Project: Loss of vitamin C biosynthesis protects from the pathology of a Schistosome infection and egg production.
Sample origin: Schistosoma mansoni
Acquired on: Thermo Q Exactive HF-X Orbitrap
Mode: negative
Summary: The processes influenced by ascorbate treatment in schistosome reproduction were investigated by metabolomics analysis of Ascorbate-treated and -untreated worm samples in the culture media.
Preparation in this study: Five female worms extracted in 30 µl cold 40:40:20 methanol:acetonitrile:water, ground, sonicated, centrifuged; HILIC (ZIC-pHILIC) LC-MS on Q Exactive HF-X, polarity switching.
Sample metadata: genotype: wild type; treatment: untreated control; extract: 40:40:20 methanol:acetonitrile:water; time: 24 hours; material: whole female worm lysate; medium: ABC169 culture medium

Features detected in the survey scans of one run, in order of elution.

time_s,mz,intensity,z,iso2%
103,162.020,2.6e5,-,-
103,326.111,2.2e5,-,-
103,110.025,2.0e5,-,-
103,135.054,1.9e5,-,-
103,163.040,1.6e5,-,-
103,177.056,1.5e5,-,-
103,125.061,1.4e5,-,-
103,189.040,1.2e5,-,-
104,135.075,1.3e6,-,-
104,135.016,1.1e6,-,-
104,239.033,9.3e5,-,-
104,212.835,5.3e5,-,-
104,93.035,1.9e5,-,-
104,277.145,1.1e5,-,-
105,98.025,6.8e5,-,-
105,105.019,2.5e5,-,-
105,71.014,2.0e5,-,-
105,233.022,1.7e5,-,-
105,126.020,1.7e5,-,-
106,113.024,8.4e5,-,-
106,135.042,6.9e5,-,-
106,114.020,2.9e5,-,-
106,134.866,2.3e5,-,-
106,221.801,1.8e5,-,-
106,126.056,1.6e5,-,-
106,696.315,1.6e5,-,-
106,158.912,1.5e5,-,-
106,181.009,1.5e5,-,-
106,158.989,1.5e5,-,-
106,128.062,1.2e5,-,-
107,155.004,1.2e5,-,-
107,119.059,1.1e5,-,-
107,87.030,1.0e5,-,-
108,114.056,2.2e6,-,-
108,128.063,1.5e5,-,-
110,167.837,2.2e6,-,-
110,169.834,1.9e6,-,-
110,171.832,5.1e5,-,-
110,134.865,3.9e5,-,-
110,246.057,3.2e5,-,-
